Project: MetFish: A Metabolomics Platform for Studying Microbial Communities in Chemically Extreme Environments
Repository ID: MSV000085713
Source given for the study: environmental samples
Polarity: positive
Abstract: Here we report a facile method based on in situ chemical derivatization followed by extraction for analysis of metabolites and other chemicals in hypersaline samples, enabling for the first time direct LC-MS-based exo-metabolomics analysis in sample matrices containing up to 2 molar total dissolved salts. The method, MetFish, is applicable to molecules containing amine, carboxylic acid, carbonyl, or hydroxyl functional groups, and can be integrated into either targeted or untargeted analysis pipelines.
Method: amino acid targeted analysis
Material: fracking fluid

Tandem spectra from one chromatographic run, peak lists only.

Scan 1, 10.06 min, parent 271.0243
MZ;Intensity
255.123;3.5
255.011;2.5
239.052;11.6
238.059;7.8
237.055;34.0
234.059;9.4
233.051;5.3
220.038;2.6
219.035;16.3
209.118;2.7
208.053;3.8
207.063;33.7
206.069;23.3
205.066;100.0
190.042;4.2
174.092;3.4
167.107;8.7
111.045;7.5

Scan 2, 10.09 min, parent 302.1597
MZ;Intensity
287.001;3.9
286.031;5.2
285.022;5.1
266.049;23.6
244.039;4.9
241.236;6.3
240.233;25.2
238.057;6.4
237.056;60.6
222.064;8.0
221.061;91.1
220.054;3.1
209.118;5.3
208.053;7.0
207.040;3.8
206.067;10.0
206.037;48.9
205.066;100.0
185.081;2.9
174.091;5.9
169.086;3.9
139.076;3.3
123.081;7.4
121.101;2.8
115.074;4.2
113.060;3.3
101.059;5.7
97.064;7.4

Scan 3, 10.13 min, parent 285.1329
MZ;Intensity
271.007;100.0
251.129;2.3
251.062;3.6
250.052;3.2
249.046;10.9
235.030;9.9
233.051;28.6
218.077;4.2
217.074;44.2
209.118;3.4
205.067;3.2
203.058;5.5
191.107;2.3
186.088;2.4
185.084;24.7
171.068;3.6
169.086;2.8
165.091;9.9
150.068;2.2
139.076;2.5
125.060;2.4
123.081;6.5
121.102;2.5
115.076;2.6
113.060;2.5
109.065;2.7
101.060;3.0
97.065;4.3

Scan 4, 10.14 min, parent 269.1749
MZ;Intensity
255.012;2.8
237.056;37.8
234.058;6.1
233.051;16.1
219.035;13.3
208.053;3.9
205.066;100.0
174.092;2.1

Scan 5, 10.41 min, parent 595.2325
MZ;Intensity
340.105;10.0
339.102;100.0
324.078;9.0
252.069;11.5
234.059;4.5
202.087;2.3
186.092;6.4
174.092;9.6
172.076;6.9
171.104;2.5
170.097;5.4

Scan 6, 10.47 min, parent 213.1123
MZ;Intensity
195.102;35.5
177.091;47.7
172.076;27.3
167.107;36.8
155.071;35.8
153.091;54.1
149.097;43.8
141.001;27.9
137.096;64.9
137.060;37.8
135.117;26.4
135.081;45.1
125.097;36.4
123.081;34.2
121.102;37.8
119.086;29.2
115.076;56.1
113.060;25.0
111.081;85.8
109.102;38.5
109.065;55.1
107.086;100.0
99.100;44.6
97.065;61.6
95.086;46.8
95.050;26.7
93.071;40.1
81.071;23.3

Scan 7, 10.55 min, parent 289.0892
MZ;Intensity
194.942;3.0
170.098;2.0
169.091;100.0
168.087;15.9
140.093;23.7
139.089;3.3
123.081;2.0
122.010;3.5
97.065;3.0
88.022;7.6

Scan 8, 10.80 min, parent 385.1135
MZ;Intensity
252.069;8.4
234.059;5.8
202.087;3.4
186.092;100.0
174.092;15.5
172.076;2.7
171.105;36.1
170.097;14.5

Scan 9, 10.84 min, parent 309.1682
MZ;Intensity
309.166;10.7
295.088;5.7
251.126;2.3
236.074;22.1
235.067;4.6
220.079;100.0
219.072;41.0
218.064;38.9
205.056;17.9
203.095;4.2
186.092;15.9
174.091;4.3
174.013;7.1
171.105;25.3
170.098;2.0
117.092;4.3
101.060;2.0
88.022;5.5
59.050;18.3

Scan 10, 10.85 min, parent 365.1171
MZ;Intensity
186.092;100.0
174.092;2.2
172.076;10.4
171.105;64.4
170.097;5.4
157.089;6.4

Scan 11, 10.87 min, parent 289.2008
MZ;Intensity
194.941;2.7
169.091;100.0
168.087;14.6
140.093;23.0
139.089;3.4
122.010;3.7
88.022;7.2

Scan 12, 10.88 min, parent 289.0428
MZ;Intensity
194.941;3.2
170.099;2.3
169.091;100.0
168.087;17.1
140.093;24.1
139.089;3.6
123.081;2.2
122.010;4.2
97.065;2.0
88.022;8.1

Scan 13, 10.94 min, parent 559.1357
MZ;Intensity
367.097;12.2
366.089;2.5
252.070;12.3
250.119;4.5
234.059;7.1
202.086;3.9
186.092;37.9
174.092;21.4
172.076;6.1
171.104;7.9
170.096;7.6
147.989;9.8
123.081;4.8
97.065;2.3
89.060;4.0
88.022;100.0
86.097;2.0
72.045;11.4

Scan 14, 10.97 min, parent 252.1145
MZ;Intensity
252.113;8.0
238.048;7.6
237.045;100.0
236.060;13.7
229.111;10.6
229.074;10.2
228.109;12.4
221.098;6.8
195.102;26.4
193.123;9.9
193.086;9.3
175.112;7.8
174.092;16.3
172.076;11.9
171.105;35.5
170.097;13.9
165.089;9.2
163.977;7.4
163.110;7.3
161.998;15.7
153.091;7.1
149.096;5.8
123.079;16.7
118.078;49.3
115.074;10.2
113.058;15.2
111.043;6.9
97.064;8.9

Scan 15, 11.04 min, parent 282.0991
MZ;Intensity
282.096;7.7
253.082;6.4
252.086;38.2
251.085;100.0
237.062;9.9
236.062;32.7
223.131;3.7
171.104;3.8
159.064;6.3
158.060;18.6
130.066;6.1
123.081;2.4

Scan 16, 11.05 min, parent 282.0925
MZ;Intensity
282.096;7.5
253.082;6.1
252.085;40.2
251.085;100.0
237.062;9.3
236.062;31.6
223.131;3.2
171.104;4.1
159.064;5.5
158.060;15.8
130.066;4.9

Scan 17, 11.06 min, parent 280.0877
MZ;Intensity
251.085;39.4
250.077;4.9
236.062;9.7
186.092;2.1
171.105;2.4
159.064;19.0
158.060;100.0
149.024;3.8
131.069;3.6
130.066;29.7
122.010;3.4
88.022;7.2

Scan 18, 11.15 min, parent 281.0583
MZ;Intensity
252.086;12.3
251.085;100.0
250.077;4.2
237.062;2.7
236.062;25.4
171.104;3.5
159.064;7.0
158.060;10.9
130.066;2.7

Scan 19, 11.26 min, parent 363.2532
MZ;Intensity
346.146;2.6
345.138;16.4
276.080;18.9
251.085;6.0
234.059;2.2
212.118;9.6
170.097;3.4
149.024;2.7
71.069;2.3
70.066;100.0
57.071;2.2

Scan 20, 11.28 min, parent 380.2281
MZ;Intensity
335.151;2.7
334.148;3.0
324.135;11.1
323.139;62.9
322.135;100.0
321.128;3.5
308.118;2.8
307.113;5.3
280.080;6.4
279.080;21.1
278.086;5.2
266.071;3.5
252.070;8.5
234.059;6.0
202.086;3.1
186.091;6.7
174.092;10.0
172.076;2.3
171.104;2.4
170.097;19.2
130.050;2.8
97.065;2.4

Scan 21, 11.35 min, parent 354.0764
MZ;Intensity
312.081;2.1
279.078;4.6
266.025;4.3
248.014;4.7
220.991;5.8
215.116;7.8
186.092;2.2
181.084;2.4
179.107;3.2
175.976;2.1
174.092;3.3
172.076;2.8
161.096;10.4
157.966;2.5
123.081;5.1
109.065;2.8
99.045;3.8
97.066;3.4
95.086;2.5
88.022;2.7
75.076;100.0
57.071;5.0

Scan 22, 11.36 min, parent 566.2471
MZ;Intensity
363.146;3.6
362.141;29.2
334.147;9.8
298.179;23.6
297.172;5.1
276.076;6.3
275.073;54.9
270.184;11.4
255.161;3.9
250.077;19.1
241.146;4.6
228.137;5.0
212.115;7.4
211.135;7.3
211.111;100.0
187.119;3.8
186.116;73.6
123.081;4.0
121.102;3.1
97.065;3.7
95.086;3.0
89.060;4.5
87.045;3.0
70.066;14.1
57.071;4.4

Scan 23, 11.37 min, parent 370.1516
MZ;Intensity
353.147;19.6
352.146;2.5
279.078;21.6
252.083;6.3
234.059;2.7
215.116;11.7
214.108;2.4
187.113;2.6
186.092;2.7
174.092;3.2
172.116;10.4
170.097;3.9
130.159;5.2
116.053;7.0
75.076;100.0
74.073;9.8

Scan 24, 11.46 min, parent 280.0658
MZ;Intensity
251.085;100.0
250.077;9.3
236.062;25.3
220.991;2.3
186.092;4.4
171.104;4.4
161.096;2.1
159.064;13.8
158.060;72.6
149.024;8.8
131.069;3.0
130.065;21.7
122.010;2.5
88.022;4.9
87.045;2.1

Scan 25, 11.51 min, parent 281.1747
MZ;Intensity
281.175;2.1
263.060;3.1
252.086;13.2
251.085;100.0
237.062;3.6
236.062;26.2
161.096;3.1
158.060;7.6
111.045;2.0
84.960;2.6

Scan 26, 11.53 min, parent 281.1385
MZ;Intensity
263.060;3.4
252.086;13.9
251.085;100.0
237.062;3.0
236.062;26.7
235.006;2.1
171.105;2.5
161.097;2.4
158.060;8.7
111.045;2.1
84.960;3.0

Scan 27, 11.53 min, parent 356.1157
MZ;Intensity
356.118;12.0
342.101;5.0
340.093;4.0
255.068;3.6
254.065;10.1
252.069;17.8
251.075;39.6
238.070;7.8
237.058;5.6
236.076;12.2
235.067;44.8
234.059;6.1
220.991;4.0
203.094;4.1
202.087;5.7
186.092;100.0
175.096;5.7
174.092;27.1
173.080;3.4
172.089;4.1
172.076;15.9
171.105;33.5
170.097;16.9
157.089;5.5
146.097;3.8
106.063;3.2
102.056;4.9
72.045;3.9

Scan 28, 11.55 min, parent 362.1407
MZ;Intensity
362.141;2.2
345.139;21.0
334.146;2.7
326.096;3.1
298.179;2.2
276.080;24.2
275.073;16.0
270.184;2.3
251.085;8.4
250.077;10.1
234.059;2.7
228.137;2.4
220.991;2.8
212.118;12.7
211.111;24.1
186.115;25.9
174.092;2.1
171.104;4.3
170.097;4.1
97.065;2.2
70.066;100.0
57.071;2.3

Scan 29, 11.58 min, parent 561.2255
MZ;Intensity
497.156;7.7
496.157;4.4
495.156;4.6
455.074;5.8
406.093;21.6
405.091;78.7
375.104;9.3
374.105;10.9
373.101;15.7
372.107;4.6
358.124;4.3
357.120;28.5
342.129;8.7
341.128;26.0
340.121;9.5
326.105;5.3
309.138;6.3
251.074;45.2
250.078;7.0
235.067;34.8
187.095;8.1
186.092;100.0
184.076;7.1
171.105;15.8
107.066;21.1
78.068;21.7
60.057;12.2
57.071;4.9

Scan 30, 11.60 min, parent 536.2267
MZ;Intensity
359.131;7.2
358.128;100.0
357.121;4.9
353.118;6.7
343.104;9.0
299.062;8.1
253.073;4.4
252.068;32.8
251.086;18.2
250.078;11.3
237.059;6.3
236.076;16.1
235.065;2.7
234.059;11.2
202.087;2.9
186.092;17.5
174.092;25.1
172.076;9.9
171.105;13.6
170.097;21.4
167.056;2.1
157.089;3.0
123.081;4.7
107.065;9.1
95.086;4.6
78.068;5.0
59.050;2.6
57.071;4.6

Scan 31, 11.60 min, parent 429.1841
MZ;Intensity
252.085;11.9
251.085;100.0
251.036;4.5
250.077;5.3
250.030;2.4
237.063;2.2
236.061;18.3
232.018;2.4
208.043;2.7
186.092;8.1
174.092;2.2
171.105;4.7
170.097;2.7
161.096;6.5
123.081;2.4
98.985;7.1
97.065;2.2
57.071;5.1

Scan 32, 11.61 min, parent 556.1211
MZ;Intensity
556.121;12.5
541.099;11.7
492.147;38.1
491.146;54.3
490.145;14.2
455.074;15.8
445.141;6.7
406.092;19.3
405.091;100.0
387.081;8.3
375.103;16.1
374.104;46.5
373.101;54.2
358.127;23.6
355.090;7.2
352.109;33.4
342.127;7.8
341.126;35.0
340.121;13.4
309.136;16.0
308.131;9.0
252.068;7.2
251.082;6.7
250.077;37.9
235.066;17.6
186.092;42.7
171.105;17.9
102.056;21.5

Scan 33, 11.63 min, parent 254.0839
MZ;Intensity
254.082;71.2
240.059;2.7
239.058;26.8
238.059;100.0
237.063;3.8
208.153;2.3
195.102;3.5
179.107;2.5
172.109;3.6
171.105;7.2
170.097;4.7
167.994;15.8
123.081;5.5
113.060;2.7
111.045;2.5
101.060;2.1
97.065;4.8
95.086;3.0
88.022;5.4

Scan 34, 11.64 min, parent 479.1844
MZ;Intensity
357.120;2.8
352.110;4.2
253.083;2.5
252.086;15.5
251.085;100.0
250.077;13.8
236.061;6.5
235.067;4.1
186.092;11.4
171.105;2.6

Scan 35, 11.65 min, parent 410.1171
MZ;Intensity
252.071;2.3
251.081;4.1
251.035;13.3
250.073;10.9
250.029;100.0
235.066;2.1
234.059;3.3
233.998;4.4
233.023;7.8
232.018;80.4
218.003;3.4
214.007;7.7
202.086;2.3
186.092;24.3
179.107;2.1
174.092;9.4
171.105;4.4
170.097;3.7
161.096;12.8
123.081;3.8
113.060;2.0
101.060;2.6
97.065;3.4
95.086;2.2

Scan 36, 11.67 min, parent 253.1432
MZ;Intensity
239.058;5.6
238.058;53.2
237.062;100.0
236.062;6.1
172.108;5.1
171.104;8.7
170.097;5.1
167.993;2.0

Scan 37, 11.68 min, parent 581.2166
MZ;Intensity
560.124;3.7
555.112;3.1
454.083;2.1
453.083;4.8
358.127;4.4
357.120;5.9
355.117;2.3
354.120;14.9
353.117;100.0
352.110;8.9
340.122;2.8
338.093;3.3
253.074;2.5
252.068;25.5
251.085;16.1
250.078;24.9
238.053;2.2
236.077;7.1
235.066;6.7
234.059;5.2
187.095;2.5
186.092;18.8
174.092;8.3
172.076;2.5
171.105;8.4
170.097;9.6
161.096;2.0
102.055;2.8

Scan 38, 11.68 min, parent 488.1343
MZ;Intensity
471.041;2.0
453.030;2.2
352.109;3.9
252.086;11.5
251.085;100.0
250.077;13.7
236.061;8.2
235.066;2.9
186.092;8.2
171.105;2.7
161.096;2.9

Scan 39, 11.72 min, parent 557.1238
MZ;Intensity
557.122;13.2
542.100;12.1
541.099;7.7
494.152;18.1
493.148;24.0
492.147;24.5
491.146;16.9
490.145;6.9
456.075;14.8
455.074;11.0
407.092;17.1
406.093;100.0
405.091;94.7
388.081;7.3
387.080;7.9
376.102;10.9
375.104;23.5
374.104;34.2
373.101;37.5
352.109;14.0
342.129;25.5
341.127;35.6
340.121;20.4
309.138;8.7
250.077;18.1
235.066;7.3
186.092;24.2
102.056;32.4

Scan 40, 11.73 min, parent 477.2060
MZ;Intensity
454.084;3.1
453.082;6.5
374.096;2.1
357.121;2.4
352.109;9.9
252.086;12.2
251.085;100.0
250.077;48.4
236.062;6.6
235.067;6.0
187.096;2.2
186.092;19.9
171.104;4.2
169.087;2.0
161.096;2.8
151.053;3.2
133.086;2.7
123.081;3.2
107.026;5.3
97.065;2.9
89.060;4.6
73.029;4.9

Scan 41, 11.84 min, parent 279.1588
MZ;Intensity
279.158;4.5
250.077;3.9
221.115;2.5
202.184;2.3
199.087;2.4
161.096;4.6
159.064;7.7
158.060;100.0
149.024;19.2
130.065;25.0
129.105;4.9
124.112;2.4
122.010;3.6
92.111;2.6
88.022;7.7
59.050;2.2
57.071;3.0

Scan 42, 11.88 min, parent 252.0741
MZ;Intensity
238.058;8.0
237.061;30.5
236.062;100.0
171.104;6.8
170.097;5.2
157.076;3.5

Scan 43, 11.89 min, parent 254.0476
MZ;Intensity
254.049;4.3
239.058;24.0
238.058;100.0
237.062;3.3
208.990;5.9
171.104;6.6
170.096;4.1
167.994;3.6

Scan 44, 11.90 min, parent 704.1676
MZ;Intensity
454.084;5.5
453.082;7.5
390.115;3.7
389.115;8.1
388.113;4.2
375.097;2.5
374.096;5.2
340.121;3.6
252.086;10.3
251.085;100.0
250.077;8.1
236.062;12.2

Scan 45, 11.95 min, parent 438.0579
MZ;Intensity
375.098;31.5
374.097;100.0
360.081;10.5
326.106;9.8
294.116;3.1
253.083;2.4
252.086;6.6
251.085;43.3
250.077;9.5
236.062;8.3
234.059;2.5
186.092;2.3
174.092;4.8
170.097;2.1
144.086;2.7
123.081;2.1
97.065;3.4

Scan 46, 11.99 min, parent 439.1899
MZ;Intensity
425.051;3.9
391.075;7.3
390.080;3.3
389.072;2.2
376.098;16.4
375.098;73.9
374.096;7.5
373.065;2.3
363.079;2.4
361.082;5.5
360.081;16.8
359.086;2.1
358.089;3.1
327.112;7.6
326.105;13.5
294.116;3.7
253.082;2.7
252.086;17.5
251.085;100.0
250.078;15.7
236.062;8.7
186.092;2.5
174.092;2.8
171.105;4.0
144.086;4.0
123.081;2.4
97.066;2.3

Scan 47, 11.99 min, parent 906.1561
MZ;Intensity
454.090;16.3
453.082;2.6
439.066;12.3
390.112;7.8
389.112;54.4
388.112;100.0
250.078;2.0

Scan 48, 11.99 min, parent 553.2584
MZ;Intensity
490.145;10.3
373.101;11.3
340.121;8.7
252.086;12.9
251.085;100.0
250.078;7.8
236.062;8.7

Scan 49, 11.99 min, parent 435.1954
MZ;Intensity
387.081;3.0
253.083;2.6
252.086;15.4
251.085;100.0
250.077;15.9
236.062;7.0
174.092;2.9
169.086;2.1
123.081;3.8
115.076;2.4
101.060;2.3
99.045;2.7
98.985;9.4
97.065;5.9

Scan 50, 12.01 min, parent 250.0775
MZ;Intensity
250.077;32.4
236.062;100.0
185.108;3.4
171.105;6.0
171.092;3.8
170.097;4.4

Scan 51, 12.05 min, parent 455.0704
MZ;Intensity
441.065;7.7
440.066;27.1
439.066;29.2
406.093;35.5
405.091;63.3
391.111;39.9
390.113;100.0
389.116;37.5
388.119;21.5
387.080;18.2
377.096;11.2
376.102;13.0
375.102;25.9
374.101;45.4
373.101;64.3
359.085;7.1
356.092;17.0
355.090;31.6
347.078;17.9
346.078;25.6
342.130;22.5
341.129;41.5
340.122;12.5
313.134;7.8
310.140;15.9
309.138;32.5
308.131;17.3
250.078;12.5
